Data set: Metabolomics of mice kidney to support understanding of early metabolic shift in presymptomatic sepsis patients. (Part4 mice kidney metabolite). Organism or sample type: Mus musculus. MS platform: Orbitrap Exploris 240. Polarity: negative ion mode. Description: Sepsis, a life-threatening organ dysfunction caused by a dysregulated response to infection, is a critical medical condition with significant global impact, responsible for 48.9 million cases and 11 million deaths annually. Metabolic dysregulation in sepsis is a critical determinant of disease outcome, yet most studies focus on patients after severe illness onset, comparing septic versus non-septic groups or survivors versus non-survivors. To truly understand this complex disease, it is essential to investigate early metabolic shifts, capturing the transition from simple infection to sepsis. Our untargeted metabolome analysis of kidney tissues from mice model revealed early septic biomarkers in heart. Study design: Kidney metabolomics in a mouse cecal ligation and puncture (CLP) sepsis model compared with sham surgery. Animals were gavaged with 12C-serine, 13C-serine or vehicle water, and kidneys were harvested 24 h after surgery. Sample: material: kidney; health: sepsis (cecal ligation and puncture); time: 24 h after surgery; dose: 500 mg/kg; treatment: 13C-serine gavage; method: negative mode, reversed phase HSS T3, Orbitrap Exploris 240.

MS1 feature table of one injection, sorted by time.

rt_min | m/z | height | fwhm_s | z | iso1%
5.60 | 408.177 | 3.7e5 | 3 | 1 | 24
5.60 | 511.109 | 3.0e5 | 3 | 1 | 27
5.60 | 542.061 | 1.7e5 | 4 | 1 | 22
5.60 | 361.105 | 1.7e5 | 3 | - | -
5.60 | 324.095 | 1.5e5 | 3 | - | -
5.60 | 501.080 | 1.2e5 | 3 | - | -
5.60 | 359.230 | 1.1e5 | 3 | - | -
5.60 | 496.055 | 1.0e5 | 4 | - | -
5.61 | 308.994 | 6.9e5 | 5 | - | -
5.61 | 548.306 | 3.8e5 | 3 | - | -
5.61 | 485.310 | 3.0e5 | 3 | 1 | 27
5.61 | 531.315 | 2.9e5 | 3 | 1 | 23
5.61 | 599.303 | 2.9e5 | 3 | 1 | 34
5.61 | 129.936 | 2.5e5 | 12 | - | -
5.61 | 540.316 | 1.9e5 | 3 | - | -
5.61 | 392.035 | 1.8e5 | 3 | - | -
5.61 | 606.306 | 1.7e5 | 3 | 2 | 68
5.61 | 415.232 | 1.5e5 | 3 | 1 | 26
5.61 | 382.006 | 1.5e5 | 3 | - | -
5.61 | 298.966 | 1.1e5 | 4 | - | -
5.62 | 452.192 | 6.9e5 | 3 | 1 | 17
5.62 | 530.208 | 5.3e5 | 3 | 1 | 17
5.62 | 135.902 | 4.3e5 | 5 | - | -
5.62 | 286.177 | 4.2e5 | 3 | 1 | 16
5.62 | 178.978 | 3.8e5 | 12 | - | -
5.62 | 227.997 | 3.6e5 | 3 | - | -
5.62 | 225.897 | 3.6e5 | 6 | - | -
5.62 | 479.211 | 2.8e5 | 3 | - | -
5.62 | 125.873 | 1.7e5 | 5 | - | -
5.62 | 400.170 | 1.6e5 | 3 | - | -
5.62 | 416.215 | 1.6e5 | 3 | - | -
5.62 | 304.869 | 1.5e5 | 12 | 1 | 15
5.62 | 670.827 | 1.5e5 | 3 | 2 | 65
5.62 | 629.778 | 1.5e5 | 3 | 2 | 73
5.62 | 207.931 | 1.5e5 | 12 | - | -
5.62 | 188.986 | 1.4e5 | 3 | - | -
5.62 | 348.859 | 1.4e5 | 12 | - | -
5.62 | 137.899 | 1.3e5 | 5 | - | -
5.62 | 227.894 | 1.2e5 | 6 | - | -
5.62 | 407.230 | 1.1e5 | 4 | - | -
5.62 | 127.870 | 1.0e5 | 5 | - | -
5.62 | 217.866 | 1.0e5 | 5 | - | -
5.62 | 468.187 | 9.4e4 | 3 | - | -
5.63 | 206.973 | 4.1e5 | 12 | - | -
5.63 | 232.119 | 2.8e5 | 3 | - | -
5.63 | 304.097 | 2.7e5 | 3 | - | -
5.63 | 233.013 | 2.6e5 | 3 | - | -
5.63 | 522.257 | 2.1e5 | 3 | - | -
5.63 | 316.152 | 1.9e5 | 7 | - | -
5.63 | 136.910 | 1.4e5 | 11 | - | -
5.63 | 215.869 | 1.3e5 | 5 | - | -
5.63 | 234.126 | 1.0e5 | 3 | - | -
5.63 | 239.903 | 9.8e4 | 11 | - | -
5.63 | 170.871 | 9.4e4 | 11 | - | -
5.64 | 332.183 | 4.8e5 | 3 | - | -
5.64 | 216.981 | 3.6e5 | 4 | - | -
5.64 | 765.917 | 3.3e5 | 3 | 2 | 79
5.64 | 208.065 | 1.4e5 | 3 | - | -
5.64 | 343.994 | 1.2e5 | 23 | - | -
5.64 | 346.047 | 1.2e5 | 3 | - | -
5.64 | 336.018 | 1.1e5 | 3 | - | -
5.64 | 330.131 | 9.6e4 | 3 | - | -
5.65 | 354.144 | 6.4e5 | 3 | 1 | 14
5.65 | 330.167 | 5.0e5 | 3 | - | -
5.65 | 432.160 | 4.8e5 | 3 | 1 | 16
5.65 | 288.157 | 3.2e5 | 3 | 1 | 13
5.65 | 265.086 | 1.9e5 | 3 | - | -
5.65 | 829.407 | 1.8e5 | 3 | 1 | 33
5.65 | 381.163 | 1.6e5 | 3 | - | -
5.65 | 318.167 | 1.2e5 | 3 | - | -
5.65 | 402.149 | 1.1e5 | 3 | - | -
5.65 | 274.141 | 9.1e4 | 3 | - | -
5.67 | 152.035 | 4.5e5 | 3 | - | -
5.67 | 245.114 | 1.4e5 | 3 | - | -
5.67 | 745.302 | 1.2e5 | 3 | 1 | 38
5.67 | 108.046 | 1.2e5 | 3 | - | -
5.67 | 342.963 | 1.1e5 | 3 | - | -
5.67 | 302.136 | 1.1e5 | 3 | - | -
5.67 | 635.807 | 9.9e4 | 3 | - | -
5.68 | 238.076 | 3.3e5 | 3 | - | -
5.68 | 459.221 | 3.0e5 | 3 | 1 | 15
5.68 | 317.126 | 2.2e5 | 3 | - | -
5.68 | 393.128 | 2.0e5 | 3 | - | -
5.68 | 344.096 | 2.0e5 | 6 | 1 | 17
5.68 | 424.057 | 1.9e5 | 3 | - | -
5.68 | 344.183 | 1.8e5 | 3 | - | -
5.68 | 407.193 | 1.7e5 | 3 | - | -
5.68 | 332.172 | 1.5e5 | 3 | - | -
5.68 | 396.127 | 1.3e5 | 3 | - | -
5.68 | 414.029 | 1.1e5 | 3 | - | -
5.69 | 187.109 | 6.3e5 | 3 | 1 | 8
5.69 | 232.110 | 3.7e5 | 5 | 1 | 9
5.69 | 331.112 | 3.1e5 | 3 | - | -
5.69 | 306.008 | 2.1e5 | 3 | - | -
5.69 | 316.036 | 2.1e5 | 3 | - | -
5.69 | 272.162 | 1.8e5 | 4 | - | -
5.69 | 497.262 | 1.5e5 | 3 | - | -
5.69 | 399.273 | 1.1e5 | 3 | - | -
5.69 | 376.155 | 1.1e5 | 3 | - | -
5.69 | 448.231 | 1.0e5 | 3 | - | -
5.69 | 559.237 | 1.0e5 | 3 | - | -
5.69 | 341.984 | 1.0e5 | 3 | - | -
5.69 | 317.045 | 9.0e4 | 3 | - | -
5.70 | 593.316 | 6.2e5 | 3 | - | -
5.70 | 748.436 | 2.7e5 | 3 | 1 | 47
5.70 | 434.172 | 2.6e5 | 3 | - | -
5.70 | 421.194 | 2.2e5 | 3 | - | -
5.70 | 492.247 | 1.8e5 | 3 | - | -
5.70 | 360.178 | 1.3e5 | 9 | - | -
5.70 | 606.300 | 1.1e5 | 2 | - | -
5.70 | 249.063 | 1.0e5 | 3 | - | -
5.71 | 248.105 | 6.3e5 | 3 | - | -
5.71 | 444.210 | 4.5e5 | 3 | 1 | 19
5.71 | 244.083 | 3.7e5 | 3 | - | -
5.71 | 545.295 | 2.5e5 | 3 | 1 | 23
5.71 | 550.252 | 2.4e5 | 3 | 1 | 21
5.71 | 349.152 | 2.2e5 | 3 | - | -
5.71 | 625.843 | 1.2e5 | 3 | 2 | 87
5.71 | 206.049 | 1.2e5 | 3 | - | -
5.71 | 360.091 | 1.0e5 | 3 | - | -
5.72 | 519.192 | 5.8e5 | 3 | 1 | 19
5.72 | 231.135 | 4.4e5 | 3 | - | -
5.72 | 403.184 | 2.3e5 | 3 | - | -
5.72 | 468.195 | 2.2e5 | 3 | - | -
5.72 | 352.164 | 2.1e5 | 3 | - | -
5.72 | 815.391 | 2.1e5 | 3 | 1 | 43
5.72 | 379.184 | 1.8e5 | 3 | - | -
5.72 | 405.199 | 1.6e5 | 3 | - | -
5.72 | 446.176 | 1.0e5 | 3 | - | -
5.72 | 464.182 | 9.5e4 | 2 | - | -
5.73 | 208.065 | 5.2e5 | 3 | - | -
5.73 | 346.162 | 2.4e5 | 3 | - | -
5.73 | 429.235 | 1.6e5 | 3 | - | -
5.73 | 569.342 | 1.4e5 | 3 | - | -
5.73 | 373.209 | 1.4e5 | 3 | - | -
5.74 | 217.018 | 3.4e5 | 3 | - | -
5.74 | 87.045 | 2.2e5 | 3 | - | -
5.74 | 358.123 | 1.6e5 | 3 | - | -
5.74 | 776.940 | 9.8e4 | 3 | 2 | 66
5.75 | 712.473 | 5.9e5 | 3 | 1 | 38
5.75 | 757.364 | 5.1e5 | 3 | 1 | 43
5.75 | 371.266 | 3.9e5 | 3 | - | -
5.75 | 881.513 | 1.7e5 | 3 | 2 | 103
5.75 | 239.997 | 1.2e5 | 4 | - | -
5.75 | 180.900 | 1.1e5 | 11 | - | -
5.75 | 338.136 | 9.7e4 | 3 | - | -
5.75 | 250.036 | 9.5e4 | 4 | - | -
5.77 | 346.112 | 3.3e5 | 3 | - | -
5.77 | 380.157 | 1.8e5 | 3 | - | -
5.77 | 385.162 | 1.8e5 | 3 | - | -
5.77 | 188.093 | 1.7e5 | 3 | - | -
5.77 | 826.930 | 1.4e5 | 3 | 2 | 95
5.77 | 348.119 | 1.4e5 | 3 | - | -
5.77 | 261.007 | 1.3e5 | 5 | - | -
5.77 | 904.516 | 1.0e5 | 5 | 2 | 105
5.77 | 370.155 | 9.7e4 | 3 | - | -
5.77 | 321.008 | 9.2e4 | 2 | - | -
5.78 | 471.294 | 6.3e5 | 3 | - | -
5.78 | 234.126 | 5.6e5 | 3 | 1 | 9
5.78 | 279.135 | 4.8e5 | 3 | 1 | 16
5.78 | 498.246 | 2.8e5 | 3 | - | -
5.78 | 273.109 | 2.2e5 | 3 | - | -
5.78 | 274.093 | 1.8e5 | 3 | - | -
5.78 | 216.981 | 1.6e5 | 3 | - | -
5.78 | 302.172 | 1.5e5 | 3 | - | -
5.78 | 857.438 | 1.3e5 | 3 | 1 | 53
5.78 | 536.273 | 1.3e5 | 3 | - | -
5.78 | 604.301 | 9.1e4 | 3 | - | -
5.79 | 271.015 | 6.8e5 | 5 | - | -
5.79 | 451.230 | 4.7e5 | 3 | - | -
5.79 | 421.209 | 3.3e5 | 3 | - | -
5.79 | 301.026 | 3.2e5 | 3 | - | -
5.79 | 308.989 | 3.0e5 | 4 | - | -
5.79 | 288.157 | 2.7e5 | 3 | - | -
5.79 | 342.968 | 2.5e5 | 5 | - | -
5.79 | 453.237 | 2.5e5 | 3 | - | -
5.79 | 317.020 | 2.4e5 | 5 | - | -
5.79 | 290.115 | 1.9e5 | 3 | - | -
5.79 | 174.077 | 1.7e5 | 3 | - | -
5.79 | 151.040 | 1.6e5 | 4 | - | -
5.79 | 277.119 | 1.6e5 | 5 | - | -
5.79 | 344.965 | 1.5e5 | 5 | - | -
5.79 | 488.131 | 1.2e5 | 3 | - | -
5.79 | 96.960 | 1.0e5 | 4 | - | -
5.79 | 65.980 | 1.0e5 | 3 | - | -
5.80 | 259.130 | 6.7e5 | 4 | 1 | 13
5.80 | 709.236 | 6.2e5 | 3 | - | -
5.80 | 726.242 | 5.7e5 | 3 | - | -
5.80 | 710.242 | 4.7e5 | 3 | - | -
5.80 | 527.110 | 4.6e5 | 3 | - | -
5.80 | 526.102 | 4.2e5 | 3 | - | -
5.80 | 343.976 | 4.2e5 | 3 | 1 | 14
5.80 | 318.029 | 4.2e5 | 4 | 1 | 14
5.80 | 308.000 | 3.9e5 | 3 | 1 | 12
5.80 | 281.099 | 3.7e5 | 4 | 1 | 11
5.80 | 254.080 | 3.7e5 | 4 | - | -
5.80 | 477.257 | 3.4e5 | 3 | - | -
5.80 | 146.082 | 2.9e5 | 3 | - | -
5.80 | 272.023 | 2.8e5 | 4 | - | -
5.80 | 445.200 | 2.7e5 | 3 | 1 | 28
5.80 | 461.172 | 2.1e5 | 3 | - | -
5.80 | 219.101 | 1.9e5 | 3 | - | -
5.80 | 313.026 | 1.8e5 | 3 | - | -
5.80 | 380.182 | 1.7e5 | 4 | - | -
5.80 | 286.091 | 1.7e5 | 3 | - | -
5.80 | 244.100 | 1.5e5 | 3 | - | -
5.80 | 566.144 | 1.4e5 | 3 | - | -
5.80 | 530.168 | 1.4e5 | 3 | - | -
5.80 | 529.106 | 1.3e5 | 3 | - | -
5.80 | 350.172 | 1.3e5 | 2 | - | -
5.80 | 256.077 | 1.2e5 | 3 | - | -
5.80 | 528.099 | 1.1e5 | 3 | - | -
5.80 | 395.156 | 1.1e5 | 3 | - | -
5.80 | 393.214 | 1.1e5 | 3 | - | -
5.81 | 454.220 | 6.9e5 | 3 | 1 | 21
5.81 | 507.131 | 6.1e5 | 3 | 1 | 32
5.81 | 543.108 | 5.8e5 | 3 | 1 | 31
5.81 | 719.851 | 1.5e5 | 3 | - | -
5.81 | 331.142 | 1.2e5 | 2 | - | -
5.82 | 272.162 | 5.0e5 | 3 | 1 | 12
5.82 | 466.223 | 3.6e5 | 3 | 1 | 29
5.82 | 348.160 | 2.7e5 | 3 | - | -
5.82 | 491.273 | 1.9e5 | 3 | - | -
5.82 | 504.232 | 1.6e5 | 3 | - | -
5.82 | 567.782 | 1.6e5 | 3 | - | -
5.82 | 380.031 | 1.6e5 | 3 | - | -
5.82 | 370.002 | 1.1e5 | 3 | - | -
5.82 | 359.974 | 1.1e5 | 3 | - | -
5.82 | 350.135 | 1.0e5 | 3 | - | -
5.82 | 274.141 | 9.5e4 | 3 | - | -
5.83 | 247.028 | 4.1e5 | 3 | - | -
5.83 | 560.775 | 2.1e5 | 3 | 2 | 59
5.83 | 308.081 | 1.4e5 | 3 | - | -
5.83 | 823.969 | 1.3e5 | 3 | - | -
5.83 | 505.288 | 1.1e5 | 3 | - | -
5.83 | 578.218 | 1.0e5 | 3 | - | -
5.84 | 286.177 | 5.2e5 | 3 | 1 | 13
5.84 | 859.417 | 4.5e5 | 3 | 1 | 46
5.84 | 456.294 | 3.8e5 | 3 | - | -
5.84 | 332.032 | 1.4e5 | 2 | - | -
5.84 | 402.178 | 1.4e5 | 3 | - | -
5.85 | 549.235 | 6.4e5 | 3 | 1 | 26
5.85 | 344.183 | 3.6e5 | 3 | - | -
5.85 | 245.114 | 3.5e5 | 3 | - | -
5.85 | 457.189 | 3.2e5 | 3 | 1 | 24
5.85 | 162.023 | 2.3e5 | 3 | - | -
5.85 | 366.016 | 2.3e5 | 3 | - | -
5.85 | 290.070 | 2.2e5 | 3 | - | -
5.85 | 420.235 | 2.1e5 | 3 | - | -
5.85 | 297.058 | 1.9e5 | 3 | - | -
5.85 | 741.427 | 1.7e5 | 3 | 1 | 34
5.85 | 227.104 | 1.3e5 | 3 | - | -
5.85 | 355.987 | 1.2e5 | 3 | - | -
5.85 | 531.279 | 1.1e5 | 3 | - | -
5.85 | 509.124 | 1.0e5 | 3 | - | -
5.85 | 395.170 | 9.8e4 | 3 | - | -
5.85 | 130.087 | 9.4e4 | 5 | - | -
5.85 | 473.186 | 9.3e4 | 3 | - | -
5.86 | 336.018 | 6.4e5 | 3 | 1 | 9
5.86 | 492.145 | 6.3e5 | 3 | - | -
5.86 | 467.262 | 5.3e5 | 3 | 1 | 29
5.86 | 89.024 | 5.1e5 | 3 | - | -
5.86 | 502.174 | 5.1e5 | 3 | 1 | 27
5.86 | 590.229 | 4.9e5 | 3 | 1 | 20
5.86 | 476.236 | 4.7e5 | 3 | - | -
5.86 | 542.750 | 4.0e5 | 3 | 2 | 56
5.86 | 325.989 | 3.6e5 | 3 | - | -
5.86 | 539.232 | 3.4e5 | 3 | - | -
5.86 | 301.049 | 2.7e5 | 3 | - | -
5.86 | 494.141 | 2.0e5 | 2 | - | -
5.86 | 327.986 | 1.9e5 | 3 | - | -
5.86 | 473.147 | 1.9e5 | 3 | - | -
5.86 | 318.149 | 1.5e5 | 3 | - | -
5.86 | 371.230 | 1.5e5 | 3 | - | -
5.86 | 269.112 | 1.4e5 | 3 | - | -
5.86 | 326.998 | 1.2e5 | 3 | - | -
5.86 | 343.199 | 1.2e5 | 3 | - | -
5.86 | 157.135 | 1.2e5 | 3 | - | -
5.86 | 535.220 | 1.2e5 | 3 | - | -
5.86 | 202.122 | 1.1e5 | 3 | - | -
5.86 | 380.230 | 1.0e5 | 3 | - | -
5.86 | 342.052 | 1.0e5 | 3 | - | -
5.86 | 290.013 | 1.0e5 | 3 | - | -
5.86 | 399.273 | 9.8e4 | 3 | - | -
5.88 | 291.021 | 2.0e5 | 3 | - | -
5.88 | 300.042 | 1.9e5 | 3 | - | -
5.88 | 305.081 | 1.7e5 | 3 | - | -
5.88 | 121.029 | 1.7e5 | 4 | - | -
5.88 | 517.255 | 1.7e5 | 3 | - | -
5.88 | 188.093 | 1.0e5 | 3 | - | -
5.89 | 416.165 | 6.5e5 | 3 | 1 | 15
5.89 | 433.267 | 3.3e5 | 3 | - | -
5.89 | 261.007 | 3.2e5 | 3 | 1 | 12
5.89 | 504.304 | 3.2e5 | 3 | - | -
5.89 | 387.225 | 3.0e5 | 3 | 1 | 16
5.89 | 486.179 | 2.5e5 | 3 | - | -
5.89 | 522.156 | 2.3e5 | 2 | - | -
5.89 | 628.290 | 1.8e5 | 3 | 2 | 54
5.89 | 348.178 | 1.7e5 | 3 | - | -
5.89 | 160.842 | 1.6e5 | 17 | - | -
5.89 | 557.331 | 1.5e5 | 3 | - | -
5.89 | 186.077 | 1.2e5 | 4 | - | -
5.89 | 500.284 | 1.2e5 | 3 | - | -
5.89 | 873.990 | 1.1e5 | 3 | 2 | 103
5.89 | 288.156 | 1.1e5 | 3 | - | -
5.89 | 331.060 | 9.7e4 | 3 | - | -
5.89 | 450.247 | 9.4e4 | 4 | - | -
5.90 | 304.130 | 5.2e5 | 3 | 1 | 14
5.90 | 345.128 | 5.1e5 | 3 | 1 | 13
5.90 | 463.278 | 5.0e5 | 3 | 1 | 22
5.90 | 330.052 | 4.1e5 | 3 | - | -
5.90 | 320.023 | 3.5e5 | 3 | - | -
5.90 | 520.289 | 2.5e5 | 3 | - | -
5.90 | 534.315 | 2.3e5 | 3 | - | -
5.90 | 302.172 | 1.6e5 | 3 | - | -
5.90 | 356.000 | 1.4e5 | 3 | 1 | 34
5.90 | 302.161 | 1.3e5 | 3 | - | -
5.90 | 322.020 | 1.2e5 | 3 | - | -
5.90 | 516.189 | 1.2e5 | 3 | - | -
5.90 | 277.086 | 1.1e5 | 3 | - | -
5.90 | 445.195 | 1.1e5 | 3 | - | -
5.90 | 214.072 | 9.9e4 | 5 | - | -
5.90 | 472.290 | 9.4e4 | 3 | - | -
5.91 | 724.820 | 2.8e5 | 3 | 2 | 76
5.91 | 502.216 | 2.3e5 | 3 | - | -
5.91 | 471.208 | 2.0e5 | 4 | 1 | 20
5.91 | 393.191 | 1.7e5 | 3 | - | -
5.91 | 391.198 | 1.2e5 | 3 | - | -
5.91 | 364.161 | 1.1e5 | 3 | - | -
5.91 | 531.242 | 9.6e4 | 3 | - | -
5.92 | 279.084 | 3.8e5 | 3 | - | -
5.92 | 225.897 | 2.9e5 | 7 | - | -
5.92 | 459.171 | 2.7e5 | 3 | 1 | 23
5.92 | 564.279 | 2.3e5 | 3 | - | -
5.92 | 381.155 | 2.0e5 | 3 | - | -
5.92 | 318.110 | 1.9e5 | 3 | - | -
5.92 | 430.181 | 1.6e5 | 3 | 1 | 24
5.92 | 443.176 | 1.5e5 | 3 | - | -
5.92 | 352.164 | 1.4e5 | 3 | - | -
5.92 | 677.333 | 1.2e5 | 3 | 2 | 59
5.92 | 329.183 | 9.9e4 | 5 | - | -
5.92 | 787.934 | 9.7e4 | 3 | - | -
5.93 | 344.183 | 2.0e5 | 3 | - | -
5.93 | 542.241 | 1.1e5 | 3 | - | -
5.93 | 215.869 | 9.2e4 | 10 | - | -
5.94 | 93.035 | 3.7e5 | 3 | - | -
5.94 | 358.198 | 2.9e5 | 5 | 1 | 11
5.94 | 343.130 | 2.9e5 | 3 | - | -
5.94 | 345.177 | 2.9e5 | 5 | 1 | 16
5.94 | 302.136 | 2.6e5 | 3 | - | -
5.94 | 135.902 | 2.5e5 | 11 | - | -
5.94 | 497.237 | 2.5e5 | 3 | - | -
5.94 | 293.078 | 1.6e5 | 3 | - | -
5.94 | 284.125 | 1.5e5 | 3 | - | -
5.94 | 473.237 | 1.2e5 | 3 | - | -
5.94 | 711.283 | 1.2e5 | 3 | 2 | 88
5.94 | 173.926 | 1.1e5 | 6 | - | -
5.94 | 200.093 | 1.0e5 | 8 | - | -
5.94 | 143.035 | 9.8e4 | 4 | - | -
5.94 | 725.857 | 9.7e4 | 3 | - | -
5.94 | 144.923 | 9.5e4 | 5 | - | -
5.95 | 364.049 | 4.6e5 | 3 | - | -
5.95 | 311.107 | 3.3e5 | 4 | 1 | 19
5.95 | 386.204 | 2.4e5 | 3 | 1 | 14
5.95 | 354.020 | 2.0e5 | 3 | - | -
5.95 | 509.213 | 1.9e5 | 3 | - | -
5.95 | 276.102 | 1.8e5 | 3 | - | -
5.95 | 329.081 | 1.8e5 | 3 | - | -
5.95 | 366.046 | 1.5e5 | 3 | - | -
5.95 | 343.148 | 1.5e5 | 3 | - | -
5.95 | 356.018 | 1.3e5 | 3 | - | -
5.95 | 208.065 | 1.2e5 | 3 | - | -
5.95 | 355.028 | 1.2e5 | 3 | - | -
5.95 | 826.934 | 9.5e4 | 3 | 2 | 110
5.95 | 312.079 | 9.1e4 | 3 | - | -
5.95 | 319.052 | 9.0e4 | 3 | - | -
5.96 | 444.210 | 5.8e5 | 3 | 1 | 23
5.96 | 286.177 | 3.3e5 | 3 | 1 | 16
5.96 | 655.306 | 2.1e5 | 3 | - | -
5.96 | 421.209 | 1.7e5 | 3 | - | -
5.96 | 233.103 | 1.6e5 | 3 | - | -
5.96 | 246.081 | 1.4e5 | 3 | - | -
5.96 | 400.170 | 1.3e5 | 3 | - | -
5.96 | 516.340 | 1.3e5 | 3 | - | -
5.96 | 322.154 | 1.3e5 | 3 | - | -
5.96 | 451.184 | 9.5e4 | 3 | - | -
5.97 | 332.146 | 4.9e5 | 3 | 1 | 16
5.97 | 700.364 | 4.9e5 | 3 | 1 | 30
5.97 | 664.347 | 4.7e5 | 3 | 2 | 69
5.97 | 678.278 | 4.6e5 | 3 | 1 | 39
5.97 | 865.383 | 3.2e5 | 3 | 1 | 41
5.97 | 707.840 | 2.0e5 | 4 | 2 | 67
5.97 | 217.072 | 1.8e5 | 3 | - | -
5.97 | 423.236 | 1.8e5 | 3 | - | -
5.97 | 422.194 | 1.4e5 | 3 | - | -
5.97 | 314.136 | 1.4e5 | 3 | - | -
5.97 | 829.406 | 1.2e5 | 3 | 1 | 50
5.97 | 559.310 | 1.1e5 | 3 | - | -
5.99 | 264.091 | 5.5e5 | 3 | - | -
5.99 | 241.119 | 3.0e5 | 3 | - | -
